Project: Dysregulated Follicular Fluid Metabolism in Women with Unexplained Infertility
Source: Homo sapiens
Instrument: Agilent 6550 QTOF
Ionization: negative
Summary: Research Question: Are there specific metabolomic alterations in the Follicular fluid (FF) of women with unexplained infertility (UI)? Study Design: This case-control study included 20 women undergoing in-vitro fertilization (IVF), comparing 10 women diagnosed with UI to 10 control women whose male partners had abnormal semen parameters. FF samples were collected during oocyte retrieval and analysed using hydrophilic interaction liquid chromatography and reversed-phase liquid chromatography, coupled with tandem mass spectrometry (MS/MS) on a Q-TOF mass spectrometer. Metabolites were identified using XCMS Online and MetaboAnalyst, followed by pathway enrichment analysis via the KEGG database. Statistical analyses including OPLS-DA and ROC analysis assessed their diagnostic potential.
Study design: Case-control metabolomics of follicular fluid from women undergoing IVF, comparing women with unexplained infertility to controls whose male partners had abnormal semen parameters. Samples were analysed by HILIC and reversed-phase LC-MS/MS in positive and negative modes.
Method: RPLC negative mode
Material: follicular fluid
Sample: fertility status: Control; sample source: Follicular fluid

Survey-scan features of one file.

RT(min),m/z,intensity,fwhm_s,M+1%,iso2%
20.09,170.8436,6.6e2,19,-,-
20.09,192.8805,4.8e2,16,-,-
20.09,258.8181,3.5e2,11,-,-
20.09,160.9103,3.4e2,7,-,-
20.11,157.8605,6.4e2,53,-,-
20.11,252.9412,6.1e2,12,-,-
20.11,254.9308,4.6e2,11,-,-
20.11,230.9869,3.6e2,12,-,-
20.13,134.8881,1.9e3,9,-,-
20.13,150.8799,5.1e2,9,-,-
20.13,262.7767,4.2e2,8,-,-
20.13,252.8958,3.4e2,12,-,-
20.14,220.9244,5.8e2,38,-,-
20.18,192.9257,1.1e3,5,-,-
20.19,230.9836,3.5e2,12,-,-
20.21,172.9554,6.3e2,35,-,-
20.21,217.8480,3.8e2,23,-,-
20.24,223.8352,6.0e2,53,-,-
20.24,202.7987,4.9e2,43,-,-
20.24,192.9890,4.9e2,9,-,-
20.24,272.9034,4.7e2,14,-,-
20.24,204.9873,4.5e2,15,-,-
20.24,264.7796,4.5e2,8,-,-
20.24,129.8896,4.4e2,39,-,-
20.24,178.8316,3.7e2,15,-,-
20.26,234.9251,7.9e2,10,-,-
20.26,158.8901,7.0e2,32,-,-
20.26,175.8375,6.6e2,42,-,-
20.27,143.8648,4.8e2,4,-,-
20.29,268.9087,3.0e2,23,-,-
20.32,112.9032,3.7e2,16,-,-
20.32,162.0165,3.5e2,18,-,-
20.39,150.8840,5.8e2,63,-,-
20.39,207.8329,5.4e2,25,-,-
20.39,212.8914,4.8e2,17,-,-
20.41,257.8124,2.3e3,14,-,-
20.41,217.8480,4.9e2,17,-,-
20.41,254.9332,4.3e2,8,-,-
20.44,117.9267,4.3e2,20,-,-
20.44,118.0278,3.8e2,20,-,-
20.44,331.9161,3.3e2,11,-,-
20.46,252.9411,4.8e2,36,-,-
20.47,208.9019,6.4e2,26,-,-
20.47,260.7848,3.5e2,11,-,-
20.49,131.8872,6.3e2,145,-,-
20.51,159.8426,8.3e2,79,-,-
20.51,192.8797,5.0e2,5,-,-
20.52,256.8203,4.9e2,21,-,-
20.54,158.9190,4.4e2,20,-,-
20.59,134.9150,5.6e2,40,-,-
20.59,208.8988,5.5e2,15,-,-
20.61,152.8797,6.8e2,12,-,-
20.61,158.8896,6.8e2,15,-,-
20.61,180.9861,3.4e2,19,-,-
20.64,254.9331,3.9e2,9,-,-
20.65,230.9849,4.5e2,19,-,-
20.67,234.9283,8.1e2,20,-,-
20.67,173.8370,6.5e2,10,-,-
20.69,210.8954,6.4e2,55,-,-
20.69,232.9234,6.3e2,41,-,-
20.70,204.9872,4.1e2,22,-,-
20.70,217.8467,3.7e2,16,-,-
20.72,116.9940,4.9e2,19,-,-
20.72,312.8782,4.5e2,19,-,-
20.74,129.8901,4.9e2,19,-,-
20.77,158.9488,3.7e2,10,-,-
20.79,200.7985,1.3e3,7,-,-
20.79,208.9036,5.2e2,8,-,-
20.79,220.9240,4.5e2,11,-,-
20.79,122.8916,4.3e2,9,-,-
20.79,262.7762,4.3e2,32,-,-
20.80,158.9185,4.8e2,23,-,-
20.84,184.8709,4.6e2,7,-,-
20.84,254.9370,3.9e2,21,-,-
20.84,331.9198,3.0e2,15,-,-
20.85,110.9061,4.6e2,15,-,-
20.87,202.7984,3.8e2,7,-,-
20.89,158.8910,7.4e2,37,-,-
20.89,170.8463,5.3e2,13,-,-
20.90,314.8758,4.3e2,28,-,-
20.92,192.8803,5.6e2,12,-,-
20.92,207.8337,5.2e2,27,-,-
20.92,172.9543,3.8e2,26,-,-
20.94,173.8371,5.5e2,14,-,-
20.94,118.0279,4.0e2,19,-,-
20.94,170.9418,3.3e2,12,-,-
20.99,192.9286,1.1e3,140,-,-
20.99,230.9844,4.1e2,13,-,-
20.99,110.8998,3.0e2,10,-,-
21.00,259.8110,1.2e3,55,-,-
21.07,186.8716,2.6e2,12,-,-
21.08,173.8394,7.4e2,63,-,-
21.08,234.9276,6.5e2,20,-,-
21.08,232.9246,6.0e2,11,-,-
21.10,150.8553,6.3e2,8,-,-
21.10,168.8316,4.3e2,14,-,-
21.13,217.8454,3.4e2,21,-,-
21.18,132.8857,1.4e3,12,-,-
21.18,242.9863,4.4e2,10,-,-
21.20,312.8783,4.3e2,24,-,-
21.23,220.8430,5.4e2,82,-,-
21.23,112.9029,4.2e2,11,-,-
21.23,177.8342,3.9e2,11,-,-
21.25,256.8198,3.2e2,11,-,-
21.25,190.8898,3.2e2,9,-,-
21.27,110.9057,5.4e2,31,-,-
21.27,205.8334,4.7e2,17,-,-
21.27,192.9867,4.4e2,10,-,-
21.28,194.9264,6.5e2,26,-,-
21.28,346.8879,5.8e2,35,-,-
21.30,158.9184,5.6e2,51,-,-
21.30,220.9246,4.9e2,28,-,-
21.30,125.8700,3.7e2,16,-,-
21.32,129.8905,5.8e2,19,-,-
21.33,184.8734,5.9e2,14,-,-
21.33,158.9508,3.3e2,9,-,-
21.33,222.8393,3.0e2,13,-,-
21.38,272.9035,3.2e2,14,-,-
21.40,132.8817,1.5e3,28,-,-
21.40,115.9178,6.4e2,44,-,-
21.40,170.8381,4.5e2,10,-,-
21.43,143.8856,7.4e2,14,-,-
21.43,205.8370,4.7e2,10,-,-
21.45,143.8823,5.4e2,22,-,-
21.45,258.8163,3.2e2,19,-,-
21.46,232.9252,6.0e2,12,-,-
21.46,202.8001,5.1e2,68,-,-
21.48,141.8881,9.0e2,11,-,-
21.48,270.8632,2.8e2,7,-,-
21.50,170.8464,5.9e2,5,-,-
21.51,346.8832,7.2e2,36,-,-
21.51,112.9036,5.1e2,18,-,-
21.53,406.8932,7.5e2,12,-,-
21.53,230.9817,3.3e2,9,-,-
21.53,110.9007,3.0e2,9,-,-
21.56,174.9181,1.1e3,107,-,-
21.56,143.8642,3.7e2,10,-,-
21.58,268.7974,4.3e2,10,-,-
21.58,252.9416,3.8e2,6,-,-
21.58,312.8764,3.7e2,8,-,-
21.63,223.8350,7.0e2,42,-,-
21.65,194.9265,5.4e2,58,-,-
21.65,170.8361,5.2e2,8,-,-
21.66,232.9212,7.0e2,23,-,-
21.66,160.9127,5.6e2,60,-,-
21.66,184.8746,4.9e2,7,-,-
21.66,152.8790,4.7e2,27,-,-
21.66,256.7655,4.6e2,22,-,-
21.66,170.9856,2.6e2,8,-,-
21.68,138.9183,5.2e2,78,-,-
21.70,270.9026,6.2e2,9,-,-
21.70,192.9873,3.3e2,20,-,-
21.73,157.8593,5.3e2,23,-,-
21.76,234.9288,7.6e2,46,-,-
21.76,268.9106,4.7e2,24,-,-
21.76,116.9942,3.9e2,11,-,-
21.78,118.0280,4.3e2,13,-,-
21.83,346.8881,5.5e2,10,-,-
21.83,214.9232,4.0e2,7,-,-
21.84,208.9316,7.0e2,165,-,-
21.84,134.9163,5.8e2,9,-,-
21.84,218.9278,4.4e2,7,-,-
21.84,230.9844,4.2e2,14,-,-
21.84,135.8916,3.9e2,8,-,-
21.84,254.7675,3.4e2,9,-,-
21.86,180.9875,4.4e2,10,-,-
21.86,260.7829,3.4e2,30,-,-
21.88,172.9550,5.6e2,32,-,-
21.88,162.0161,5.2e2,54,-,-
21.88,258.7620,4.6e2,32,-,-
21.89,172.9235,1.2e3,98,-,-
21.89,242.9834,3.6e2,11,-,-
21.91,132.8840,1.5e3,9,-,-
21.91,205.8356,6.1e2,40,-,-
21.91,152.8811,4.3e2,8,-,-
21.91,179.8387,4.0e2,34,-,-
21.93,217.8461,4.0e2,15,-,-
22.03,223.8382,6.8e2,15,-,-
22.03,232.9257,6.2e2,10,-,-
22.03,140.9159,5.5e2,99,-,-
22.03,117.9261,4.1e2,28,-,-
22.04,132.8813,1.4e3,17,-,-
22.04,218.9296,4.3e2,6,-,-
22.04,135.8929,4.3e2,15,-,-
22.04,168.9462,4.1e2,29,-,-
22.06,159.8383,5.3e2,12,-,-
22.06,220.9246,5.3e2,53,-,-
22.06,262.7813,5.1e2,7,-,-
22.06,170.8458,4.9e2,16,-,-
22.06,152.8778,4.7e2,11,-,-
22.06,182.9516,3.6e2,12,-,-
22.08,252.9406,3.6e2,23,-,-
22.08,204.8225,3.2e2,25,-,-
22.09,346.8868,6.6e2,12,-,-
22.09,222.8403,6.0e2,20,-,-
22.09,116.9937,4.2e2,10,-,-
22.09,179.8366,4.0e2,13,-,-
22.09,158.9189,3.8e2,8,-,-
22.11,177.8403,4.5e2,30,-,-
22.11,157.8587,4.5e2,6,-,-
22.13,210.8965,8.1e2,94,-,-
22.16,110.9058,4.9e2,28,-,-
22.16,154.9575,4.7e2,12,-,-
22.16,168.8361,4.3e2,12,-,-
22.16,180.9856,3.5e2,11,-,-
22.18,165.8343,4.2e2,11,-,-
22.18,122.8923,3.8e2,22,-,-
22.19,175.8377,6.1e2,12,-,-
22.19,154.9493,6.0e2,16,-,-
22.19,135.8904,3.5e2,9,-,-
22.22,192.8835,6.1e2,57,-,-
22.22,158.9145,3.7e2,10,-,-
22.22,125.8711,3.5e2,11,-,-
22.24,132.8812,1.3e3,5,-,-
22.24,234.9286,7.3e2,26,-,-
22.24,134.9156,5.0e2,22,-,-
22.26,262.7785,6.6e2,31,-,-
22.26,129.8900,6.3e2,63,-,-
22.27,115.9162,3.7e2,13,-,-
22.29,156.9511,1.4e3,37,-,-
22.29,192.9232,7.0e2,9,-,-
22.29,348.8844,3.3e2,38,-,-
22.31,330.9120,1.2e3,22,-,-
22.31,256.8192,4.1e2,12,-,-
22.31,218.9851,3.6e2,10,-,-
22.36,232.9237,8.0e2,33,-,-
22.36,138.9169,5.4e2,12,-,-
22.36,205.8355,4.5e2,28,-,-
22.39,130.9225,7.4e2,51,-,-
22.39,118.0279,4.9e2,23,-,-
22.39,268.9062,4.1e2,13,-,-
22.42,192.9876,5.3e2,20,-,-
22.44,175.8378,6.1e2,24,-,-
22.49,115.9187,5.9e2,22,-,-
22.49,202.7994,5.0e2,24,-,-
22.51,256.7625,4.7e2,22,-,-
22.52,346.8884,8.0e2,19,-,-
22.52,165.8340,5.4e2,22,-,-
22.52,204.9868,3.2e2,9,-,-
22.56,217.8476,5.5e2,27,-,-
22.57,270.9067,6.5e2,21,-,-
22.57,258.7620,3.4e2,18,-,-
22.59,242.9834,4.4e2,8,-,-
22.59,180.9874,4.3e2,15,-,-
22.62,190.8887,3.1e2,13,-,-
22.64,130.9200,6.5e2,8,-,-
22.64,218.9283,5.6e2,18,-,-
22.64,266.7980,3.7e2,14,-,-
22.64,254.7684,3.5e2,9,-,-
22.65,223.8347,7.1e2,42,-,-
22.65,256.7652,5.9e2,8,-,-
22.67,168.8321,5.6e2,28,-,-
22.67,168.9466,4.4e2,23,-,-
22.70,172.9565,4.0e2,18,-,-
22.72,131.8883,5.0e2,14,-,-
22.72,162.0169,4.6e2,23,-,-
22.72,179.8388,4.2e2,38,-,-
22.75,312.8796,4.7e2,20,-,-
22.75,260.7801,4.3e2,10,-,-
22.75,242.9864,2.6e2,8,-,-
22.82,264.7786,3.8e2,8,-,-
22.82,170.9882,3.4e2,10,-,-
22.84,158.9179,5.1e2,24,-,-
22.87,256.7622,5.1e2,12,-,-
22.87,252.9402,3.6e2,9,-,-
22.87,212.8923,3.5e2,13,-,-
22.90,259.8119,1.2e3,63,-,-
